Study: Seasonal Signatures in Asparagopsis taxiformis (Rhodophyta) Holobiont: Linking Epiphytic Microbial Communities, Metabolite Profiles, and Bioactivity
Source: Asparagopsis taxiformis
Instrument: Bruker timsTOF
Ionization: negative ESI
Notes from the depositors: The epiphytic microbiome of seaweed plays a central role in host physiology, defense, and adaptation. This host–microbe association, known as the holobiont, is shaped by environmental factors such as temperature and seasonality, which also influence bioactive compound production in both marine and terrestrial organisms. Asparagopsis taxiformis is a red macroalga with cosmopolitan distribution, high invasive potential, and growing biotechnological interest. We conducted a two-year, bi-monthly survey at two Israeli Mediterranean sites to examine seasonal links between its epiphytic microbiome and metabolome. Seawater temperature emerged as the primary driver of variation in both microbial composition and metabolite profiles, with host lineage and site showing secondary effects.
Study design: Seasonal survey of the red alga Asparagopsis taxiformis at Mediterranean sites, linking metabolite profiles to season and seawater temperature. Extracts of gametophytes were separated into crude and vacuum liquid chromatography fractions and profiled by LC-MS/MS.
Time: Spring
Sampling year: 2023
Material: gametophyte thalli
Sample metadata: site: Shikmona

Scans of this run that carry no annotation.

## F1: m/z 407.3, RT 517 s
126.9 / 16; 336.3 / 11; 371.2 / 13; 389.3 / 100; 390.3 / 34; 407.3 / 56

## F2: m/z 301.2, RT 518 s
241.2 / 7; 301.2 / 100

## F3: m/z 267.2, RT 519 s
267.2 / 100

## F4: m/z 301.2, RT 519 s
241.2 / 4; 301.2 / 100

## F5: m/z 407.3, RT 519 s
126.9 / 14; 389.3 / 100; 390.3 / 62; 391.3 / 16; 407.3 / 51

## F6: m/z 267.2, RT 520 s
267.2 / 100

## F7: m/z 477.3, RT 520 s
113.0 / 11; 477.3 / 100; 477.4 / 22

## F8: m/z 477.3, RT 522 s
477.3 / 100; 477.4 / 25

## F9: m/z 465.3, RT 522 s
389.3 / 42; 407.3 / 84; 407.3 / 6; 465.3 / 100; 465.3 / 6

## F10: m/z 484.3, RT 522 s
312.3 / 100

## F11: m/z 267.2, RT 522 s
267.2 / 100

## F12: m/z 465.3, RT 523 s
126.9 / 10; 389.3 / 39; 406.3 / 6; 407.3 / 92; 465.3 / 100

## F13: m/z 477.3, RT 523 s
477.3 / 100; 477.4 / 14

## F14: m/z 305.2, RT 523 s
148.0 / 12; 219.1 / 100; 289.2 / 58; 290.2 / 9; 305.2 / 26

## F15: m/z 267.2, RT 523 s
267.2 / 100

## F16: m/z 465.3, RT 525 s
126.9 / 10; 389.3 / 49; 407.3 / 100; 465.3 / 88

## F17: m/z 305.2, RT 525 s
219.1 / 100; 289.2 / 55; 290.2 / 9; 305.2 / 52

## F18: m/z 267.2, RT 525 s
267.2 / 100

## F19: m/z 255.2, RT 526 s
255.2 / 100

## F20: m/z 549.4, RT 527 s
136.0 / 27; 174.8 / 26; 229.2 / 100; 255.2 / 60; 309.1 / 36; 319.2 / 52; 533.4 / 27

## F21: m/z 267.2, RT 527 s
267.2 / 100

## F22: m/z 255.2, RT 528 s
255.2 / 100

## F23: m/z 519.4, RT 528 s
205.1 / 18; 235.1 / 25; 253.1 / 20; 253.1 / 18; 283.3 / 100; 284.3 / 24; 473.4 / 14; 473.4 / 43; 474.4 / 14

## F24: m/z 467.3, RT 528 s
389.3 / 52; 390.3 / 17; 407.3 / 100; 408.3 / 20; 409.3 / 7; 467.3 / 4; 467.3 / 26

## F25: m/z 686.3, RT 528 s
126.9 / 100

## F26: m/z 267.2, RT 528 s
267.2 / 100

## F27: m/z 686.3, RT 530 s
126.9 / 100; 315.1 / 28

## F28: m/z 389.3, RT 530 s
329.3 / 100

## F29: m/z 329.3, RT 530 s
311.3 / 5; 313.3 / 4; 314.3 / 4; 329.3 / 100

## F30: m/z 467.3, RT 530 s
126.9 / 4; 389.3 / 34; 390.2 / 13; 390.3 / 15; 407.3 / 100; 408.3 / 21; 409.3 / 10; 467.3 / 13

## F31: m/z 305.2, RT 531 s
145.1 / 33; 219.1 / 100; 289.2 / 47; 305.2 / 96; 305.2 / 91

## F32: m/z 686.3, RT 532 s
126.9 / 100; 179.1 / 57

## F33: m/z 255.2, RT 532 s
254.2 / 6; 255.2 / 100

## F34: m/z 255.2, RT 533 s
237.2 / 1; 255.2 / 100

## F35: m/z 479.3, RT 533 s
113.1 / 7; 370.7 / 10; 424.7 / 10; 479.3 / 100

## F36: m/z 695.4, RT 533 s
126.9 / 7; 161.1 / 100; 162.1 / 7; 235.1 / 7; 253.1 / 8; 255.2 / 94; 256.2 / 26; 287.0 / 6; 397.2 / 24; 491.3 / 9; 636.4 / 8

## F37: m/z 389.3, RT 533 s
329.3 / 100

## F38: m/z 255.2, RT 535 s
237.2 / 1; 255.2 / 100

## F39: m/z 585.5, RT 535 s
255.2 / 100; 256.2 / 16

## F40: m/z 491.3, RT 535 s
329.2 / 5; 491.3 / 100

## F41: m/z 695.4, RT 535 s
126.9 / 9; 161.1 / 100; 235.1 / 11; 255.2 / 73; 256.2 / 13; 256.3 / 5; 397.2 / 16; 398.2 / 6; 491.3 / 7

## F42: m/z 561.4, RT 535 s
229.2 / 9; 255.2 / 100; 256.2 / 19; 303.2 / 3; 305.2 / 5; 305.2 / 3

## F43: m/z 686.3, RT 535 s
126.9 / 100; 255.2 / 61

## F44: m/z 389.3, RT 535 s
329.3 / 100

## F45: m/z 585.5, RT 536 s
255.2 / 100; 256.2 / 15

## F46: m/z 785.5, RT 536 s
126.9 / 6; 785.4 / 100

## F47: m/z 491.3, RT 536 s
255.2 / 6; 491.3 / 100

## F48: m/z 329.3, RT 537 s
311.3 / 12; 313.3 / 10; 314.3 / 3; 329.3 / 100

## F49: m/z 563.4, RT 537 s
213.2 / 4; 229.2 / 4; 229.2 / 30; 243.2 / 9; 255.2 / 100; 256.2 / 24; 305.2 / 4; 309.1 / 4; 333.2 / 6; 333.2 / 12; 349.2 / 8; 563.4 / 9

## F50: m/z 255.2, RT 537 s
237.2 / 1; 255.2 / 100; 255.3 / 1

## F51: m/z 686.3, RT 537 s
126.9 / 100; 517.3 / 53; 641.6 / 78; 686.5 / 45
